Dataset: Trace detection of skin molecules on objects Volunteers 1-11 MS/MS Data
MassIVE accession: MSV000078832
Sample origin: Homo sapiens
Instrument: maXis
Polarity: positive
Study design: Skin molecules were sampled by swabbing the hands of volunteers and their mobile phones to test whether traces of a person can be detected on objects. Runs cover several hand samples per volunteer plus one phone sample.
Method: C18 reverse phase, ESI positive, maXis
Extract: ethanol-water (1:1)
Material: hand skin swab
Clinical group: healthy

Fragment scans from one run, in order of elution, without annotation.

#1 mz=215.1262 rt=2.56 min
135.080 <2810>
148.980 <3242>
152.015 <2973>
155.064 <1460>
161.042 <1730>
168.081 <2378>
170.994 <2054>
171.033 <2217>
173.086 <2649>
173.170 <2378>
176.066 <2324>
180.034 <1567>
181.084 <1946>
190.993 <3188>
206.078 <1351>
208.136 <1460>
215.126 <9999>

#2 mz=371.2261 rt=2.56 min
82.936 <2829>
86.094 <2641>
89.059 <4150>
103.059 <3711>
115.081 <2829>
127.055 <2641>
133.083 <2766>
161.138 <4087>
174.991 <2514>
177.093 <3647>
177.111 <4277>
182.083 <2956>
210.147 <3208>
219.059 <3835>
221.139 <6225>
234.134 <2893>
238.040 <2514>
242.188 <2578>
251.168 <2766>
254.143 <4968>
265.158 <2326>
271.094 <3144>
273.119 <2390>
295.065 <2390>
302.858 <3835>
310.152 <2956>
312.170 <2578>
331.206 <3020>
337.713 <3081>
343.085 <2956>
351.431 <2766>
352.211 <3208>
355.151 <4277>
369.143 <2452>
369.191 <5595>
371.223 <9999>

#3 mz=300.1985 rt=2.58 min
102.091 <3957>
117.091 <1726>
139.071 <1907>
143.097 <2086>
159.063 <1691>
165.106 <1474>
170.906 <1835>
172.068 <2302>
176.968 <1618>
185.129 <1691>
191.139 <1907>
193.140 <6332>
202.108 <3669>
205.127 <1763>
206.144 <1942>
216.121 <2086>
217.033 <1655>
220.050 <1691>
241.143 <1691>
249.039 <1798>
250.152 <1691>
253.117 <1546>
256.174 <1763>
259.203 <1439>
266.952 <1583>
270.133 <1835>
283.802 <1942>
285.792 <2195>
298.200 <1655>
300.199 <9999>

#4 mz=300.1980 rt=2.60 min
94.008 <1731>
102.091 <3798>
102.884 <1827>
114.059 <2259>
123.082 <2019>
123.119 <3174>
143.097 <2837>
159.067 <3174>
160.069 <1971>
165.096 <2403>
188.085 <1971>
191.109 <2259>
193.137 <4375>
194.151 <2644>
194.911 <1731>
195.097 <3510>
199.087 <1778>
200.050 <1827>
202.107 <3318>
203.097 <1682>
206.144 <2885>
209.122 <1827>
211.811 <1731>
216.121 <7309>
219.212 <2212>
224.172 <2068>
237.163 <2115>
245.169 <2739>
248.127 <3220>
271.095 <2307>
272.127 <2212>
283.018 <2019>
289.090 <3220>
298.190 <1922>
298.238 <1875>
300.201 <9999>

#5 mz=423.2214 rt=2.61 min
120.063 <3288>
124.035 <3423>
130.054 <3423>
136.083 <2751>
147.071 <2685>
155.069 <3020>
157.032 <3488>
209.076 <3088>
241.149 <3222>
247.132 <3020>
264.113 <2885>
290.166 <3088>
292.148 <3222>
309.131 <3825>
322.133 <4831>
324.160 <3088>
344.188 <2885>
347.238 <2617>
348.399 <4228>
358.194 <2820>
360.124 <3222>
360.222 <2685>
365.157 <3154>
374.116 <3423>
381.228 <2885>
404.216 <3020>
405.084 <2751>
405.152 <3154>
407.179 <2751>
412.471 <5102>
421.166 <9330>
421.213 <3488>
423.218 <9999>

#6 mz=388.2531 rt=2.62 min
90.053 <1666>
95.088 <2536>
107.084 <2500>
109.099 <2174>
113.059 <1811>
123.081 <1631>
133.086 <3405>
137.092 <1775>
149.097 <1848>
161.130 <1848>
163.116 <1811>
173.131 <1848>
174.115 <2029>
175.110 <1992>
177.110 <2680>
180.146 <1557>
189.128 <3225>
197.141 <2065>
201.059 <1775>
207.087 <1631>
207.137 <6703>
208.144 <1703>
215.059 <2065>
221.142 <1631>
231.086 <1703>
233.131 <1594>
265.174 <1811>
283.045 <1666>
294.202 <1594>
340.184 <2065>
348.262 <2174>
362.653 <1883>
371.227 <9999>
372.234 <6410>
373.227 <3044>
388.251 <5795>

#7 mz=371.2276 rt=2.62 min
89.060 <9999>
101.086 <3831>
112.080 <2766>
123.091 <2836>
132.110 <3405>
133.084 <6810>
151.075 <2766>
152.067 <3262>
177.112 <3618>
178.115 <3049>
186.849 <2836>
202.163 <4680>
205.035 <2909>
205.103 <3971>
207.135 <3405>
208.073 <2909>
209.079 <6031>
218.056 <3332>
222.137 <2909>
228.117 <3971>
239.155 <2696>
249.055 <2624>
249.121 <3119>
257.136 <3758>
272.150 <3758>
283.182 <2696>
285.180 <2836>
288.093 <3618>
292.152 <2909>
314.197 <2766>
355.147 <5672>
364.670 <4610>
364.864 <3192>
368.906 <3119>
369.126 <3475>
369.199 <4184>

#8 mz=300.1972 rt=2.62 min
84.083 <1343>
101.024 <1611>
102.068 <1644>
102.090 <1477>
103.053 <1846>
103.093 <1811>
115.041 <1376>
123.118 <1644>
123.133 <1980>
134.999 <1846>
143.094 <1711>
145.045 <1241>
159.064 <1946>
189.134 <1677>
190.134 <2214>
193.134 <2281>
202.105 <4194>
215.068 <1443>
216.132 <3120>
217.132 <1410>
232.949 <1276>
234.183 <2114>
245.156 <1677>
246.147 <1276>
249.227 <1778>
256.868 <1241>
258.167 <1510>
266.227 <1846>
272.166 <1778>
279.024 <1644>
283.122 <1510>
283.152 <1410>
284.113 <1778>
289.107 <1276>
292.084 <1744>
300.201 <9999>

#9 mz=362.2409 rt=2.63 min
86.098 <768>
87.049 <784>
99.886 <599>
144.124 <584>
145.095 <660>
146.117 <876>
149.082 <660>
151.041 <568>
152.926 <614>
163.070 <660>
170.000 <660>
182.081 <891>
185.923 <707>
202.078 <845>
202.120 <660>
203.097 <630>
209.116 <707>
212.155 <829>
217.077 <645>
219.144 <599>
229.122 <614>
235.027 <630>
237.105 <676>
238.049 <676>
249.080 <645>
250.186 <737>
251.096 <630>
257.113 <691>
283.132 <1044>
291.095 <691>
299.138 <584>
320.105 <707>
348.180 <952>
352.129 <645>
353.219 <737>
362.242 <9999>

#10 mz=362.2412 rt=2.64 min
102.094 <586>
118.088 <420>
156.917 <486>
159.062 <398>
167.056 <431>
167.090 <519>
208.088 <486>
213.150 <486>
219.068 <431>
219.097 <519>
223.072 <652>
229.119 <464>
232.072 <365>
237.068 <453>
240.079 <541>
249.077 <387>
250.092 <442>
251.112 <541>
257.132 <398>
263.037 <442>
269.117 <453>
272.091 <475>
277.134 <431>
301.095 <420>
315.167 <431>
320.087 <519>
322.126 <486>
327.146 <530>
335.097 <519>
345.232 <475>
347.209 <696>
348.808 <387>
352.215 <431>
360.244 <409>
362.242 <9999>

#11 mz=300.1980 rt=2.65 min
95.081 <1714>
97.065 <2245>
102.089 <3347>
123.115 <1632>
139.092 <1999>
143.097 <1388>
145.059 <1919>
145.097 <1795>
155.106 <1673>
169.096 <1632>
191.023 <1592>
193.137 <5507>
194.142 <1999>
201.061 <1959>
202.044 <1999>
202.113 <1306>
207.099 <2081>
216.124 <3427>
217.121 <2081>
232.088 <1959>
239.087 <1795>
239.235 <1306>
250.151 <3877>
251.156 <2898>
255.995 <2041>
272.104 <2326>
272.166 <1999>
282.159 <1428>
283.159 <1673>
285.197 <1959>
291.201 <2367>
294.140 <2367>
300.202 <9999>

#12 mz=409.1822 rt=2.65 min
102.052 <1097>
109.064 <1072>
123.080 <1197>
133.876 <1172>
137.080 <1421>
143.106 <1421>
155.029 <1296>
189.063 <1097>
196.065 <1272>
197.113 <1346>
224.056 <1172>
239.130 <1172>
251.118 <1296>
258.074 <1147>
260.158 <1147>
263.118 <1421>
277.100 <1172>
278.160 <2917>
300.205 <1147>
323.226 <1296>
331.170 <1097>
338.104 <1322>
341.157 <1122>
348.110 <1197>
348.188 <1372>
349.190 <2119>
361.200 <1272>
369.151 <1471>
370.160 <1122>
381.111 <1147>
383.141 <1272>
384.208 <1322>
394.150 <1645>
400.696 <1172>
407.189 <9975>
409.183 <9999>
